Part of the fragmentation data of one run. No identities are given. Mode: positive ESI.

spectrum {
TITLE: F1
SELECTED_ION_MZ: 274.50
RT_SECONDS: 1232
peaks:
149.023 100
150.026 15
269.244 8
256.299 7
179.142 7
219.211 7
237.220 6
205.085 6
135.115 5
57.069 4
121.101 4
81.070 4
95.085 4
69.070 4
270.273 4
121.030 3
109.100 3
}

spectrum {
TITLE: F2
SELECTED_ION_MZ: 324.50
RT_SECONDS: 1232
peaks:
319.292 100
269.245 81
321.240 52
147.081 50
304.296 49
129.017 48
219.209 48
95.084 46
237.220 45
317.112 44
301.288 42
281.248 42
185.079 40
263.235 39
151.105 38
157.012 34
57.069 32
139.000 32
291.260 30
121.101 30
175.148 29
107.082 28
}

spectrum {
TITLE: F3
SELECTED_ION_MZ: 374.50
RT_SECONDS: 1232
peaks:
357.276 100
360.361 94
149.022 76
333.280 47
185.080 42
339.268 29
201.154 29
358.283 28
129.015 26
361.368 26
363.311 24
368.315 22
315.268 22
195.122 20
355.268 20
355.067 20
259.153 20
327.246 20
231.208 19
347.293 19
291.233 17
175.147 17
}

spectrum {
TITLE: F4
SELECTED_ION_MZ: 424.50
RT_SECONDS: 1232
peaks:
185.082 100
129.019 73
139.004 48
259.156 48
157.014 47
329.161 41
217.036 30
273.099 28
361.225 27
403.234 25
213.078 24
186.086 22
389.341 14
415.356 13
419.325 13
403.348 12
330.165 12
357.278 12
413.343 11
407.340 11
401.311 11
375.290 10
}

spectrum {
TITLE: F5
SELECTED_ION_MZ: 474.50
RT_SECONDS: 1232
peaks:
447.348 100
429.338 96
465.358 91
415.359 82
403.359 67
431.356 63
433.366 63
449.363 54
281.249 52
451.369 49
467.376 47
463.347 44
468.384 44
448.352 42
413.344 41
459.337 40
279.234 36
411.330 35
405.338 32
445.333 32
387.328 30
466.361 29
}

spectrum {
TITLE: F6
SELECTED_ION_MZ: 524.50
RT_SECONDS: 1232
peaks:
503.317 100
489.231 86
505.333 79
507.361 73
501.395 61
504.321 48
490.234 40
105.070 37
506.335 34
502.399 33
521.326 31
515.374 28
512.416 28
513.354 28
509.386 27
517.384 27
508.367 27
249.114 26
281.250 26
511.357 22
369.170 21
519.309 21
}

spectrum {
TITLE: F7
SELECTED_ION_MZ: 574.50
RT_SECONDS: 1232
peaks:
557.368 100
571.339 51
559.386 51
561.359 44
555.357 40
558.369 39
556.443 36
563.341 29
535.394 28
517.385 28
550.627 24
572.341 22
551.384 20
569.309 19
553.330 19
279.229 19
559.466 18
560.380 18
519.405 17
565.352 15
553.403 15
533.392 15
}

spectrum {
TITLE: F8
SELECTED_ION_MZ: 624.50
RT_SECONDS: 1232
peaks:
610.184 100
355.069 73
621.397 72
611.185 58
607.423 55
603.404 55
605.378 48
612.183 46
604.410 39
617.371 35
615.465 35
613.439 33
611.321 32
609.455 31
612.382 31
573.451 30
619.395 30
622.402 28
616.176 27
606.442 27
620.418 26
613.336 25
}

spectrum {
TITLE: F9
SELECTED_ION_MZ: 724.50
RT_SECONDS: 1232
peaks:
184.074 100
714.525 73
711.485 61
713.496 46
715.526 46
701.431 33
701.563 31
716.523 24
709.463 22
712.486 22
703.577 22
717.490 18
719.480 18
704.576 18
441.189 17
702.544 16
654.432 14
702.389 13
708.503 12
705.347 11
724.510 11
713.405 11
}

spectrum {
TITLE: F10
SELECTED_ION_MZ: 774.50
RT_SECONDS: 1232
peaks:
184.073 100
758.568 44
756.554 31
759.568 26
760.576 15
757.564 13
768.512 11
761.572 10
767.483 10
185.075 9
771.515 9
770.515 8
764.554 8
758.222 8
769.555 6
763.477 6
759.233 6
752.481 6
284.331 5
770.570 5
755.516 5
772.531 5
}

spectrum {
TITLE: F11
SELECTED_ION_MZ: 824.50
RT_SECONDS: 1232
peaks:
806.576 100
820.533 80
441.191 50
807.577 48
821.536 46
184.075 31
804.559 27
818.509 23
808.582 23
822.529 22
805.554 19
425.217 18
442.193 16
814.565 14
811.537 13
812.532 12
761.463 10
819.520 9
809.590 8
810.574 8
800.579 7
443.188 7
}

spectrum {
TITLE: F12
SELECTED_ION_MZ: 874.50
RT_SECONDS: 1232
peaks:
855.546 100
856.550 62
855.426 49
854.527 41
863.556 39
603.535 39
859.526 38
599.497 37
872.548 37
852.537 34
853.539 34
627.532 34
866.513 32
869.535 32
858.551 32
870.576 31
871.557 30
860.503 29
870.304 28
864.516 26
503.321 25
863.370 24
}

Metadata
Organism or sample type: Homo sapiens
Mass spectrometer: TripleTOF 5600+
Method: SWATH positive mode
Clinical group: NASH with hepatocellular carcinoma
Material: serum
Data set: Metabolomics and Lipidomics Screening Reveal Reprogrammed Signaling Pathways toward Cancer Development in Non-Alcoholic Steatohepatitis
